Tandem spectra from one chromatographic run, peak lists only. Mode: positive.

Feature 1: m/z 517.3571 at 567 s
• 515.3557:100
• 507.2728:61
• 492.7926:52
• 481.3359:69
• 473.8071:54
• 471.9375:54
• 406.2638:55
• 405.9149:50
• 405.7682:68
• 405.2689:66
• 390.2147:59
• 383.1933:58
• 347.2083:76
• 335.1726:50
• 333.1630:51
• 238.0822:76
• 165.1273:64
• 113.9940:54

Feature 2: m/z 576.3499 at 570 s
• 574.3929:100
• 573.8889:38
• 573.4013:71
• 572.5748:38
• 566.8978:44
• 565.8921:75
• 565.3919:51
• 557.3989:48
• 541.8521:48
• 540.3640:59
• 489.1085:39
• 309.9727:40
• 299.1555:38
• 277.1865:43
• 250.0134:53
• 226.9680:46
• 210.0746:45
• 150.0530:42

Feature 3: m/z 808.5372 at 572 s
• 806.4978:74
• 805.4989:92
• 769.0094:36
• 669.2218:37
• 625.5154:41
• 604.5287:94
• 603.5411:65
• 553.2927:49
• 550.2596:37
• 516.9638:39
• 499.2436:40
• 497.3100:54
• 467.2452:52
• 391.0711:36
• 226.9527:42
• 146.9825:100
• 127.0372:37
• 78.0848:37

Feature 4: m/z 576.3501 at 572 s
• 574.4091:100
• 573.4055:53
• 573.3406:51
• 565.3683:52
• 562.4841:58
• 520.4813:66
• 489.3364:52
• 442.8695:47
• 430.9158:66
• 428.9308:48
• 427.7486:48
• 309.2927:53
• 299.1633:62
• 260.8881:55
• 235.1325:79
• 226.9509:60
• 178.9786:66
• 108.0531:68

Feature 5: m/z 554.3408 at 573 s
• 552.4069:33
• 552.3719:34
• 551.8856:36
• 551.5936:28
• 527.9958:32
• 513.3995:28
• 504.3484:27
• 491.4520:34
• 475.2122:30
• 459.2077:28
• 406.2703:37
• 405.7690:100
• 347.8715:28
• 254.9844:34
• 238.2526:38
• 210.1261:30
• 200.0568:26
• 195.2053:34

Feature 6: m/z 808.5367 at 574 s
• 806.5255:31
• 805.5129:21
• 721.4971:24
• 677.3878:22
• 625.5079:45
• 604.5407:46
• 603.5361:61
• 504.3358:32
• 498.3081:23
• 497.3122:37
• 467.2542:39
• 457.1934:22
• 353.3088:21
• 279.0850:21
• 250.1927:23
• 149.1571:24
• 146.9822:100
• 56.9384:20

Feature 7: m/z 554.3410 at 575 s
• 551.5779:84
• 541.5693:88
• 519.3341:81
• 518.8398:90
• 509.5744:84
• 439.1357:64
• 405.7740:66
• 404.7283:88
• 360.1204:67
• 357.2030:67
• 352.8977:69
• 341.2444:62
• 276.1602:74
• 201.0973:64
• 199.0647:69
• 195.0610:67
• 187.0369:64
• 135.0565:100

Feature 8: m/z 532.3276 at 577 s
• 530.3843:100
• 529.8723:67
• 529.3811:60
• 528.4492:51
• 496.3356:42
• 487.7313:50
• 484.8083:48
• 470.3943:50
• 469.2252:43
• 452.7907:38
• 452.4816:38
• 441.4365:52
• 405.7858:72
• 396.9064:58
• 317.2080:42
• 295.1051:53
• 254.1463:50
• 221.1407:50

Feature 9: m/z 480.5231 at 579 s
• 478.9232:78
• 475.7837:76
• 443.9657:68
• 441.2877:69
• 433.7260:68
• 419.2584:75
• 408.2068:92
• 405.1765:81
• 362.7346:100
• 358.3094:66
• 344.3062:71
• 343.2987:69
• 341.1889:75
• 268.1682:90
• 256.3020:78
• 226.9587:73
• 215.1383:81
• 168.0683:95

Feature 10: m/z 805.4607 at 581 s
• 802.5571:21
• 719.4264:54
• 626.5232:24
• 625.5182:30
• 604.5460:21
• 603.5422:28
• 567.3094:44
• 497.3055:80
• 495.2896:55
• 466.5336:30
• 373.1157:28
• 313.2686:30
• 239.2334:32
• 226.9499:33
• 165.1626:23
• 146.9828:100
• 139.1107:22
• 121.1075:21

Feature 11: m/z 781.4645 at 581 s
• 779.5051:15
• 749.6988:6
• 724.4925:8
• 721.4368:7
• 679.3954:6
• 625.5269:9
• 603.4559:7
• 578.8506:6
• 430.9182:6
• 427.3534:7
• 365.2322:20
• 331.1971:9
• 315.2822:6
• 313.2737:17
• 263.2045:6
• 247.2417:7
• 229.1496:6
• 184.0742:100

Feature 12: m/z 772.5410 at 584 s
• 620.5632:5
• 619.5612:14
• 618.5531:34
• 617.5507:100
• 613.9000:2
• 498.9038:2
• 430.9119:2
• 353.3031:2
• 313.2773:2
• 265.2553:3
• 261.2571:3
• 226.9534:3
• 163.1498:2
• 135.1176:3
• 125.0951:2
• 123.1192:2
• 121.1021:6
• 109.1009:2

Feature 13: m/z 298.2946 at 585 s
• 296.2488:60
• 270.1117:93
• 268.2733:100
• 257.1605:83
• 256.2613:78
• 251.1826:66
• 250.1490:62
• 239.1975:76
• 195.1003:97
• 184.8877:74
• 182.9039:62
• 168.7946:60
• 158.0939:60
• 137.1324:66
• 127.1499:69
• 109.1007:90

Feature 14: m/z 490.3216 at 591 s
• 488.3819:26
• 488.3329:100
• 487.5191:22
• 487.3752:33
• 464.5548:26
• 463.9544:28
• 424.8929:27
• 376.2890:34
• 317.8640:47
• 270.3204:58
• 249.1232:37
• 247.1418:30
• 242.3066:36
• 219.1769:44
• 212.0533:31
• 163.0364:28

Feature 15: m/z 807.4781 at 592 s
• 805.5141:62
• 749.5038:50
• 680.4396:57
• 626.5168:47
• 625.5114:42
• 603.5327:56
• 569.3264:34
• 564.4565:41
• 563.4689:100
• 552.2882:46
• 498.3200:33
• 497.3041:84
• 429.1700:43
• 371.1689:54
• 314.2737:40
• 313.2744:62
• 301.1212:39
• 146.9807:76

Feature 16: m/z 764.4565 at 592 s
• 605.4834:67
• 522.5969:55
• 512.3574:46
• 511.2693:45
• 510.2781:100
• 509.2620:69
• 509.0919:48
• 507.4144:69
• 497.2997:64
• 496.3011:74
• 466.5461:49
• 296.2095:45
• 279.0790:58
• 277.2285:66
• 243.1369:54
• 227.1530:45
• 218.1462:47
• 184.0720:49

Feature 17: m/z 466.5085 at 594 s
• 464.9363:45
• 458.7004:42
• 427.5264:41
• 419.3478:49
• 412.2520:56
• 406.8365:40
• 403.7513:48
• 400.8109:43
• 361.0344:44
• 331.8605:41
• 322.0826:39
• 242.2834:100
• 240.8062:39
• 214.2545:43
• 196.0683:39
• 158.9680:39
• 137.8250:39
• 127.1494:43

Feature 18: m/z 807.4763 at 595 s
• 805.5100:38
• 761.4698:100
• 722.4575:33
• 721.4487:65
• 697.4503:26
• 680.4351:41
• 626.5127:33
• 625.5084:48
• 604.5251:28
• 583.3427:30
• 570.3235:26
• 569.3343:47
• 563.4649:46
• 498.3144:26
• 497.3106:87
• 313.2705:36
• 247.1345:26
• 146.9805:57

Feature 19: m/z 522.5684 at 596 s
• 520.5828:89
• 505.4000:64
• 488.3344:55
• 473.7371:62
• 467.5325:49
• 463.9075:56
• 456.1427:49
• 413.2773:83
• 314.2869:55
• 300.7597:50
• 297.0641:54
• 270.3177:100
• 257.0834:49
• 244.2531:55
• 226.9948:61
• 215.7665:51
• 184.8873:79
• 117.0980:55

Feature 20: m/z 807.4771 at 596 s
• 805.5037:48
• 789.5077:44
• 762.4874:67
• 761.4794:83
• 721.4516:41
• 719.4677:27
• 682.4224:37
• 681.4216:89
• 677.3846:92
• 625.5068:35
• 603.5321:27
• 570.3348:27
• 563.4690:36
• 551.2843:59
• 498.3116:68
• 497.3079:100
• 313.2784:60
• 146.9834:85

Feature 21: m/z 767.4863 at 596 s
• 765.4896:8
• 693.7766:7
• 618.5490:17
• 617.5471:100
• 511.2875:13
• 498.8923:11
• 498.3252:7
• 497.3073:36
• 465.2717:8
• 391.2857:7
• 339.2948:7
• 314.2693:8
• 313.2711:13
• 280.1066:7
• 239.2432:9
• 226.9554:17
• 97.0386:7
• 95.0879:10

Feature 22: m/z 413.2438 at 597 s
• 411.4763:58
• 410.4725:27
• 409.1723:26
• 399.3683:25
• 368.2020:24
• 339.2169:23
• 316.2691:23
• 312.1274:25
• 310.2000:25
• 301.1438:100
• 280.1596:23
• 243.0910:26
• 214.0536:22
• 189.0169:25
• 163.0414:27
• 152.9951:29
• 142.9659:22
• 108.0903:22

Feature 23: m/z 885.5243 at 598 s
• 817.5704:11
• 817.5298:11
• 816.5458:11
• 524.8268:7
• 497.3069:9
• 496.3048:40
• 495.5671:18
• 495.2967:100
• 494.5581:26
• 455.2571:9
• 416.3089:7
• 414.2685:16
• 413.2657:50
• 410.4698:17
• 366.0779:7
• 251.1408:7
• 184.0761:8
• 138.9442:8

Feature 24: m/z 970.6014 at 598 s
• 968.7427:11
• 968.6124:16
• 967.7023:14
• 967.6093:36
• 925.4961:11
• 912.6725:12
• 767.5358:16
• 765.5145:11
• 712.2559:12
• 661.3011:13
• 496.3000:60
• 495.5692:49
• 495.3026:100
• 494.5669:50
• 418.1831:17
• 400.1703:16
• 336.1566:10
• 226.9588:19

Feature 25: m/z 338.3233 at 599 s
• 336.1342:25
• 322.3137:43
• 321.3119:100
• 303.3082:26
• 302.1588:31
• 296.3300:26
• 268.2645:36
• 221.2263:26
• 216.1815:29
• 212.1967:25
• 195.1691:25
• 183.1725:29
• 181.1606:29
• 153.1650:43
• 149.1326:25
• 128.1068:26
• 114.1033:27
• 97.0981:26

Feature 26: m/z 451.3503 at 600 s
• 449.2084:40
• 415.8096:50
• 414.9780:43
• 413.2659:100
• 409.2971:42
• 398.2514:53
• 382.8438:42
• 377.1889:41
• 352.2321:37
• 318.8298:37
• 293.1695:43
• 265.8883:37
• 251.1251:36
• 231.0578:36
• 184.8925:42
• 182.9007:35
• 163.0745:40
• 158.9630:37

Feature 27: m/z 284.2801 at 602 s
• 270.2388:43
• 268.3041:35
• 267.1200:30
• 266.2874:100
• 263.8932:31
• 243.8925:28
• 219.9881:38
• 213.7861:32
• 210.9524:29
• 205.1336:42
• 203.2537:28
• 191.2411:42
• 171.1659:47
• 162.9197:33
• 148.9312:42
• 134.8715:30
• 126.1305:38
• 69.8811:48

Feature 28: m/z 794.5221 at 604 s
• 792.5934:23
• 792.5179:33
• 791.5328:52
• 790.5424:66
• 737.5120:37
• 679.4417:17
• 640.5325:48
• 639.5312:63
• 619.5530:16
• 618.5453:47
• 617.5499:100
• 459.2513:26
• 455.2563:18
• 309.2403:24
• 226.9536:24
• 137.1343:15
• 120.9636:25
• 95.0296:15

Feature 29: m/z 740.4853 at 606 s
• 737.4993:24
• 736.4926:18
• 699.4915:18
• 566.5323:18
• 565.5056:20
• 564.4949:100
• 563.4681:39
• 469.9280:19
• 457.3546:19
• 443.1022:18
• 401.1523:19
• 337.1132:17
• 333.8505:22
• 326.2467:18
• 286.9193:20
• 226.9503:31
• 195.0052:18
• 148.9820:17

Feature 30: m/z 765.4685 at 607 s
• 763.5110:36
• 762.5023:22
• 605.4871:21
• 595.4335:42
• 587.4915:41
• 509.2815:42
• 498.3064:57
• 497.3080:100
• 467.3893:26
• 353.1618:28
• 325.2446:20
• 314.2763:20
• 313.2740:34
• 297.0948:28
• 279.0839:37
• 243.0816:21
• 226.9536:36
• 158.9642:25

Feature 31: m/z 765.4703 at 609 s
• 763.5079:34
• 762.5054:13
• 603.4733:13
• 587.4697:25
• 564.4827:12
• 522.5994:23
• 509.2719:64
• 499.3119:19
• 498.3079:24
• 497.3088:100
• 430.9145:21
• 353.1596:20
• 349.2418:14
• 313.2715:37
• 297.1001:20
• 291.1917:58
• 226.9546:41
• 178.8856:12

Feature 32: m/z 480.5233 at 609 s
• 478.7753:79
• 478.3138:71
• 477.3567:88
• 461.4543:100
• 428.0250:72
• 419.2260:67
• 418.2607:62
• 408.0020:60
• 391.3156:71
• 388.8431:79
• 385.0338:64
• 373.2145:76
• 365.1078:66
• 306.2135:62
• 228.2680:78
• 218.9266:64
• 59.9293:71

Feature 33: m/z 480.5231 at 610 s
• 478.5701:91
• 478.2915:100
• 466.7490:79
• 465.3654:96
• 413.3010:68
• 401.1639:91
• 399.8416:68
• 394.2774:79
• 242.3002:92
• 225.1780:72
• 203.0434:70
• 158.9579:79
• 152.1960:66
• 100.8993:91

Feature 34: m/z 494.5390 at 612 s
• 492.5535:65
• 490.1961:47
• 487.2569:72
• 468.7729:54
• 464.6667:48
• 461.1638:64
• 410.1880:54
• 378.8029:49
• 352.1391:75
• 288.9138:86
• 270.3167:80
• 242.2868:98
• 239.1817:58
• 226.9512:100
• 224.8888:62
• 220.9337:47
• 203.8812:53
• 126.1372:51

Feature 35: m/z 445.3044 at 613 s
• 443.3705:100
• 443.2928:48
• 403.2996:47
• 359.2027:44
• 327.1927:58
• 309.8426:51
• 307.8873:52
• 226.9437:53
• 185.0766:44
• 184.8925:49
• 181.0562:44

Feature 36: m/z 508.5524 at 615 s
• 506.5621:100
• 506.4542:88
• 477.0906:65
• 469.3451:62
• 460.1632:76
• 435.1939:67
• 361.3216:61
• 323.9209:62
• 306.8862:67
• 294.9439:62
• 278.1841:73
• 262.9139:67
• 231.7872:74
• 226.9548:64
• 224.1159:79
• 141.0990:62
• 130.1585:97
• 107.9682:68

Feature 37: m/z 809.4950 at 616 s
• 807.5266:48
• 723.4570:33
• 721.4450:100
• 626.5311:32
• 625.5120:27
• 611.3605:26
• 604.5295:27
• 603.5309:41
• 597.3544:25
• 569.3339:71
• 563.4618:27
• 497.3044:79
• 415.1584:28
• 306.8927:33
• 261.0778:33
• 226.9523:41
• 185.0433:25
• 146.9806:71

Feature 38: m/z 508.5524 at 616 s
• 506.5678:94
• 506.3651:66
• 506.1737:66
• 492.5420:61
• 471.3785:72
• 470.3420:66
• 465.3870:58
• 397.8105:61
• 397.2589:67
• 374.8808:85
• 367.1409:73
• 306.8938:70
• 282.3090:61
• 277.1296:63
• 232.2694:64
• 205.1247:100
• 184.8924:70
• 158.9629:61

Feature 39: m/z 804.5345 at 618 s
• 791.5288:28
• 722.4460:17
• 721.4461:100
• 693.4415:18
• 625.3759:16
• 583.3508:21
• 581.4758:16
• 569.3288:37
• 535.2855:19
• 497.3077:59
• 471.2167:16
• 465.2047:26
• 425.2137:26
• 373.1141:25
• 371.1661:27
• 313.2747:32
• 301.0904:33
• 146.9799:33

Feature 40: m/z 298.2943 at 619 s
• 296.2891:38
• 284.2789:36
• 266.2601:43
• 265.2689:43
• 251.2639:45
• 250.8886:40
• 247.2357:37
• 241.2080:34
• 227.9536:58
• 225.8866:37
• 223.2619:43
• 215.8891:41
• 215.0098:35
• 184.8928:100
• 167.1432:37
• 165.1627:38
• 158.9680:38
• 121.1009:41

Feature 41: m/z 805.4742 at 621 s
• 805.4656:33
• 802.5384:32
• 792.5511:33
• 791.5234:32
• 789.5143:39
• 721.4501:66
• 679.4372:36
• 625.5107:67
• 603.5406:54
• 570.3437:36
• 569.3205:46
• 514.2843:33
• 498.3199:33
• 497.3083:60
• 467.2605:34
• 362.9372:36
• 313.2796:42
• 146.9839:100

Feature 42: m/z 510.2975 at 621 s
• 508.5782:100
• 508.3308:9
• 507.5857:7
• 507.3032:5
• 492.5616:4
• 466.1992:5
• 464.5291:4
• 442.8825:4
• 415.7733:4
• 401.3198:4
• 355.0281:4
• 350.9933:5
• 306.9174:4
• 290.9078:6
• 281.8814:5
• 232.1332:4
• 190.0264:5
• 158.9631:4

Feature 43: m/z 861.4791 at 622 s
• 859.5331:11
• 859.5189:15
• 827.5028:13
• 815.5276:16
• 796.5520:11
• 795.5444:23
• 794.5474:38
• 793.5363:100
• 692.8120:15
• 602.4798:12
• 601.4663:14
• 523.5979:14
• 522.5913:22
• 497.2958:12
• 341.1981:17
• 226.9482:15
• 198.9747:12
• 178.1250:12

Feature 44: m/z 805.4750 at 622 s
• 792.6713:37
• 791.5181:46
• 722.4574:36
• 721.4482:68
• 681.4193:86
• 679.4365:36
• 645.5051:39
• 626.5245:34
• 625.5051:43
• 603.5333:32
• 583.3369:35
• 569.3256:35
• 497.3037:100
• 377.2614:30
• 362.9252:38
• 277.2226:32
• 226.9496:51
• 146.9800:61

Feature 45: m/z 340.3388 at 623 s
• 338.3429:100
• 338.2398:36
• 303.2996:41
• 301.1464:36
• 270.0883:39
• 268.2597:31
• 239.1908:33
• 193.8093:34
• 191.1448:36
• 182.0835:35
• 152.0931:45

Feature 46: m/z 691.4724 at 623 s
• 689.4956:100
• 588.4127:19
• 581.3900:28
• 580.3866:21
• 579.3876:34
• 578.4472:21
• 578.3732:27
• 577.3642:63
• 558.0988:19
• 533.3745:23
• 489.2578:24
• 467.2421:45
• 391.1936:19
• 362.9244:19
• 291.1592:19
• 233.0803:19
• 200.9448:20
• 109.1005:18

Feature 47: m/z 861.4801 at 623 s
• 859.5081:20
• 797.5432:16
• 797.5023:15
• 796.5334:12
• 795.5588:28
• 794.5545:42
• 793.5455:100
• 791.5312:17
• 790.7532:10
• 790.5511:12
• 789.5437:15
• 618.0529:12
• 523.5970:15
• 522.5961:39
• 497.3080:16
• 454.3761:11
• 419.2627:11
• 362.9206:14

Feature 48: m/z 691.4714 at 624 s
• 689.4942:100
• 688.3616:17
• 580.3767:27
• 579.3953:25
• 578.5957:16
• 522.2545:17
• 488.8486:17
• 451.4367:18
• 442.8303:17
• 430.9164:22
• 410.4621:20
• 353.1333:17
• 338.1337:19
• 323.2342:22
• 286.9094:16
• 226.9596:17
• 158.9707:19
• 128.9559:16

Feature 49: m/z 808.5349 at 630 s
• 806.5114:49
• 805.5947:32
• 805.5132:68
• 805.4524:32
• 767.3300:38
• 750.5142:35
• 721.4600:37
• 682.4143:31
• 681.4111:63
• 672.4225:54
• 625.5104:65
• 604.5255:32
• 603.5305:36
• 527.3060:34
• 497.3075:60
• 226.9523:75
• 200.9730:32
• 146.9813:100

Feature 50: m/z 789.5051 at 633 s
• 787.5942:69
• 786.5911:79
• 731.5363:18
• 730.5243:29
• 729.5236:55
• 677.4172:22
• 674.4643:16
• 617.5516:36
• 617.3992:40
• 536.3014:18
• 497.3076:52
• 280.0884:20
• 279.0869:83
• 251.0931:21
• 233.0791:17
• 226.9520:19
• 207.1013:19
• 184.0740:100

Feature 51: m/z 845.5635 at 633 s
• 827.4926:17
• 789.5611:14
• 785.5844:26
• 781.5534:19
• 745.1942:14
• 733.4783:30
• 673.4614:19
• 497.3247:15
• 466.5387:20
• 297.0966:70
• 279.0854:100
• 261.0814:15
• 233.0787:38
• 226.9494:22
• 215.0682:15
• 207.1004:15
• 189.0947:16
• 158.9659:14

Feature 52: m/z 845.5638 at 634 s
• 843.6435:18
• 843.5959:10
• 843.4885:13
• 787.5927:18
• 785.5797:31
• 674.4697:11
• 673.4594:10
• 561.3484:11
• 415.1936:12
• 362.9405:10
• 313.2682:10
• 297.0996:30
• 280.0887:11
• 279.0870:100
• 256.9910:11
• 251.0934:25
• 233.0819:16
• 217.0930:13

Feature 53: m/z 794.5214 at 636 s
• 792.5593:72
• 791.5412:100
• 790.5540:86
• 737.5068:19
• 640.5318:17
• 639.5354:49
• 618.5521:23
• 617.5513:76
• 506.2751:12
• 497.3062:30
• 362.9225:21
• 319.2181:13
• 279.0853:26
• 195.0064:15
• 178.0258:20
• 149.1360:12
• 120.9668:18
• 97.1035:17

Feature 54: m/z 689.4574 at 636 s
• 646.4019:21
• 643.1826:21
• 623.6428:20
• 587.4196:25
• 582.7402:23
• 578.3776:35
• 577.3722:100
• 575.6894:25
• 506.3185:21
• 468.4288:22
• 467.2607:22
• 465.2432:97
• 461.3141:22
• 436.7414:24
• 378.3117:21
• 354.0732:20
• 353.1226:23
• 335.1064:25

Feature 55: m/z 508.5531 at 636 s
• 506.5603:54
• 505.3957:58
• 492.5526:59
• 472.2358:67
• 471.7861:51
• 446.3182:58
• 441.2868:53
• 306.9005:57
• 303.9128:65
• 286.3269:72
• 270.3138:59
• 264.2655:54
• 258.2883:53
• 256.2990:62
• 256.2675:62
• 229.0509:54
• 228.0201:62
• 158.9622:100

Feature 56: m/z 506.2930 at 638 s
• 504.5049:28
• 504.3183:40
• 503.4950:100
• 490.5230:43
• 463.2527:28
• 462.5076:28
• 379.2181:28
• 353.1264:36
• 324.8326:33
• 306.9006:49
• 282.3099:32
• 268.9452:32
• 226.9473:31
• 199.1577:35
• 185.9011:39
• 184.8888:33
• 142.9353:34
• 111.0028:28

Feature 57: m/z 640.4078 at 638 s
• 637.9380:46
• 636.4518:40
• 441.3956:35
• 436.9245:35
• 418.8601:42
• 383.2168:35
• 381.2013:35
• 362.9250:32
• 324.3593:37
• 318.2126:32
• 311.2979:44
• 305.1702:34
• 285.8160:35
• 228.0238:100
• 226.9545:37
• 140.0683:33
• 127.1296:42
• 53.0702:35

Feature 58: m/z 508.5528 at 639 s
• 506.5637:52
• 506.3324:100
• 482.1648:61
• 467.9670:53
• 466.4914:46
• 451.8000:58
• 445.3714:47
• 443.0770:58
• 441.3037:56
• 441.1353:51
• 346.7923:49
• 327.2036:46
• 270.3171:61
• 256.3046:84
• 256.2605:52
• 191.1914:56
• 184.2142:60
• 158.9630:53

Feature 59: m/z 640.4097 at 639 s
• 638.6999:71
• 638.5960:54
• 638.4803:100
• 637.9616:68
• 617.3452:47
• 600.4268:45
• 575.1152:41
• 500.9205:45
• 500.8907:45
• 406.0583:43
• 289.2874:57
• 264.1355:43
• 228.0274:44
• 226.9490:83
• 181.1607:50
• 162.9957:50
• 162.1177:69
• 158.9587:76

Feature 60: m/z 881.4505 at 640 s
• 879.4908:91
• 878.5824:48
• 877.5832:72
• 824.6007:53
• 817.5655:45
• 817.5249:58
• 768.5437:42
• 712.4747:54
• 625.2629:100
• 583.2499:57
• 438.4992:46
• 374.1660:61
• 357.1499:58
• 346.1618:56
• 301.2152:59
• 270.9818:52
• 226.9527:50
• 141.0472:42

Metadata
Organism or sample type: Cyanobacteria
Acquired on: maXis
Preparation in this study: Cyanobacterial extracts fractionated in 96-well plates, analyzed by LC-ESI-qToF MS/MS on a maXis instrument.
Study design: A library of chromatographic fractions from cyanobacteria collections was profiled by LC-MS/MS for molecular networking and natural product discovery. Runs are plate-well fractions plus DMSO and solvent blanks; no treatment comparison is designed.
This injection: method: LC-ESI-qToF MS/MS, maXis
Title: Cyanobacteria
